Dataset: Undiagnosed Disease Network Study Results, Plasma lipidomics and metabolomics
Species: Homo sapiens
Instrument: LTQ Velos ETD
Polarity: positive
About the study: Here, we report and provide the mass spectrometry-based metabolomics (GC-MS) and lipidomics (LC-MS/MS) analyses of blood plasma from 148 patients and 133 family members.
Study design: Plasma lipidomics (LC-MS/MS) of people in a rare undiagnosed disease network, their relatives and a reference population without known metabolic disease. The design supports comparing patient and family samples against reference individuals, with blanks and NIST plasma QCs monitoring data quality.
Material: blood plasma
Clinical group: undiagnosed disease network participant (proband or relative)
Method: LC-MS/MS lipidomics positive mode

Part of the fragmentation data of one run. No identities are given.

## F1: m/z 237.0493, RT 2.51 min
# M/Z  rel. int.
104.0757  10
109.1070  10
118.9569  9
121.0751  6
123.0488  9
163.0305  8
177.0303  28
179.0777  32
191.0303  11
195.0659  6
204.9864  50
209.1505  6
219.0487  100
220.0237  6

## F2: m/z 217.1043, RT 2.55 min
# M/Z  rel. int.
103.0464  6
132.9183  8
146.9734  6
154.9857  16
157.1247  39
157.9466  9
161.1988  7
171.0840  9
173.0542  39
175.0856  18
176.0402  19
185.0626  8
189.1468  18
198.9686  100

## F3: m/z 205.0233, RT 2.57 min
# M/Z  rel. int.
99.0619  9
135.0964  10
143.9780  4
145.0543  15
146.9172  15
148.9531  16
159.1762  13
161.1015  13
163.1584  6
172.1221  5
173.1800  19
177.1449  7
187.0289  44
188.1068  100

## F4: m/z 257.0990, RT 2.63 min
# M/Z  rel. int.
71.0814  12
117.0070  51
140.0082  9
154.9743  12
159.0088  57
169.0867  13
175.0348  59
197.1584  16
209.1779  9
211.2408  60
213.0559  17
221.0262  8
239.1191  100
240.1364  9

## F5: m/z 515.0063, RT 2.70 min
# M/Z  rel. int.
104.9920  32
186.9953  100
268.9982  49

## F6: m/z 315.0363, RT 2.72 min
# M/Z  rel. int.
170.0576  10
187.1465  40
189.0506  8
219.1551  9
227.2508  12
233.1704  37
255.1960  26
269.2225  16
271.1844  13
279.2696  8
283.1501  100
296.3047  11
297.2651  67
298.2957  17

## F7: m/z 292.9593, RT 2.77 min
# M/Z  rel. int.
128.9534  100
179.0680  2
181.0259  2
205.1563  2
211.0706  3
233.1143  3
275.1625  2

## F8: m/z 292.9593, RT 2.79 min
# M/Z  rel. int.
128.8625  100
205.1446  14
211.0283  27
215.1389  23
229.1945  8
232.0345  7
233.1912  28
235.2025  22
237.0806  8
247.2018  9
251.1194  10
257.1284  14
261.0254  30
275.2074  92

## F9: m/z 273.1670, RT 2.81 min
# M/Z  rel. int.
133.0516  29
167.0987  13
168.0020  11
171.0978  11
177.0191  7
183.0678  6
184.1626  5
191.0927  13
213.1448  7
215.1788  6
227.2028  42
241.0977  9
255.2085  100
256.2093  36

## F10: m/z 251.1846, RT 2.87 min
# M/Z  rel. int.
59.0800  43
117.0064  100
122.9916  13
135.0276  11
163.0455  6
175.0867  68
187.0814  5
191.2021  15
193.1185  30
205.2191  10
209.1319  37
215.1874  12
223.0720  5
233.1684  96

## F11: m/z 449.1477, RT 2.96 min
# M/Z  rel. int.
260.9922  17
337.0234  49
393.0861  100
449.1437  28

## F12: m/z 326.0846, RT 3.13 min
# M/Z  rel. int.
123.0377  16
237.2569  16
262.2487  15
263.2537  16
264.9456  17
266.2280  34
267.2164  26
279.0775  17
280.2703  21
290.2557  12
294.2593  16
307.3253  100
308.2728  92
309.2941  64

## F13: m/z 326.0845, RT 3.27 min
# M/Z  rel. int.
237.1534  18
238.1814  11
251.2327  17
263.2666  16
265.1913  13
266.0298  25
267.0984  23
280.1524  15
284.1290  10
289.2721  10
290.2872  11
307.1550  73
308.1403  100
309.2283  58

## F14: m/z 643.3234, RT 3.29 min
# M/Z  rel. int.
123.0412  20
223.0916  16
227.9327  17
299.1380  100
331.1049  27
343.1067  21
439.8961  15
525.1145  19
570.1572  71
583.1663  27
615.1962  30
625.1664  28
628.1562  17
643.3174  48

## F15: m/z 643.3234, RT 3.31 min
# M/Z  rel. int.
399.2286  5
411.3514  5
443.4604  3
455.2727  5
513.3867  5
527.3731  3
543.2922  3
545.3090  4
555.3852  3
569.3644  5
583.3328  9
585.2448  100
625.4987  19
626.2900  5

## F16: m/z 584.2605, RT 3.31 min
# M/Z  rel. int.
269.1042  3
285.1233  2
286.1310  61
297.1230  27
298.1277  6
299.1385  100
300.1447  3
511.2321  5
525.2485  3
540.2729  2
569.2383  5
584.2593  61

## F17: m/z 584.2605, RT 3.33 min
# M/Z  rel. int.
284.1006  7
286.1010  42
297.0832  38
298.0883  11
299.1013  100
300.0968  12
309.1240  8
467.2491  7
511.2474  16
525.2579  10
540.3077  15
566.2979  9
567.2659  26
569.2315  9

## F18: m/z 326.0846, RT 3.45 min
# M/Z  rel. int.
111.0394  10
181.0920  10
193.1103  10
215.1792  10
220.1473  16
265.2173  38
266.2400  20
279.2904  20
283.2362  11
289.3498  17
294.2895  13
307.3452  100
308.3043  61
309.3039  17

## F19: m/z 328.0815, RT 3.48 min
# M/Z  rel. int.
124.0054  14
177.1181  10
197.0961  13
241.1164  10
253.2810  21
255.1803  17
267.2835  20
269.3164  32
270.2650  24
282.1927  16
300.1996  16
309.2390  40
310.2022  76
311.2461  100

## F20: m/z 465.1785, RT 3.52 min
# M/Z  rel. int.
331.0720  4
377.1519  3
387.1342  66
409.0583  34
433.0860  100
447.2323  4

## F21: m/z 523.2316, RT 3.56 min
# M/Z  rel. int.
237.1172  8
349.2467  9
351.2632  9
393.1224  11
435.3407  15
447.3482  10
449.2368  9
463.3168  31
465.1452  100
479.3164  8
487.2577  22
504.3450  29
505.3900  72
506.3537  9

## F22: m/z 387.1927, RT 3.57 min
# M/Z  rel. int.
105.0697  11
175.0154  12
231.0780  8
275.0677  9
331.1300  100
387.1933  12

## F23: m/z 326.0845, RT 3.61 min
# M/Z  rel. int.
123.0530  20
137.0392  22
181.1386  22
197.2437  34
223.0397  26
239.2100  28
249.1306  23
265.3157  73
266.2174  28
267.2957  34
294.3203  39
307.2453  34
308.2043  100
309.3404  31

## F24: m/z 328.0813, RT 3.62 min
# M/Z  rel. int.
124.9716  28
131.0648  13
133.0302  24
169.1481  11
183.0449  19
222.0882  12
249.2840  14
268.1833  11
269.2102  16
285.3155  11
296.1403  14
309.3639  45
310.2433  100
311.2689  50

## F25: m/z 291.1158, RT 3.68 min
# M/Z  rel. int.
152.9278  9
189.2126  9
213.1588  10
215.0773  8
227.1678  14
228.1467  12
231.2144  12
233.2580  11
245.1703  18
249.0955  23
255.2926  12
259.2942  9
273.2055  100
274.1973  55

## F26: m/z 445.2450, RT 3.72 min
# M/Z  rel. int.
109.1013  2
121.1012  4
157.1019  3
159.1164  3
181.0837  3
253.1948  29
271.2055  100
313.1608  3
316.1858  2
399.2924  2
406.0192  2
409.2765  4
427.2864  6

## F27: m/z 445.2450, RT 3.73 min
# M/Z  rel. int.
253.2563  8
271.2624  100
285.2599  3
313.2281  4
363.2716  3
385.2397  8
387.1622  3
399.3489  20
403.2282  4
409.3484  15
427.2899  66
428.3791  26
429.2266  11
436.7846  5

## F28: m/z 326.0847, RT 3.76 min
# M/Z  rel. int.
113.1050  21
122.1194  21
131.0334  25
165.1166  89
180.0860  61
196.1039  29
211.0156  22
250.2029  21
262.0914  36
279.2857  34
282.2851  22
307.3729  70
308.1323  100
309.1576  29

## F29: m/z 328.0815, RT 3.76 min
# M/Z  rel. int.
114.0485  21
139.1637  17
163.0401  17
195.2052  18
251.2658  26
253.1875  23
266.3133  15
268.1470  24
269.2935  23
291.1047  40
299.0413  29
309.1705  42
310.2404  43
311.2554  100

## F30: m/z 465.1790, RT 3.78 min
# M/Z  rel. int.
331.1709  5
377.2527  3
387.2473  62
409.1659  38
433.2224  100
447.4002  5
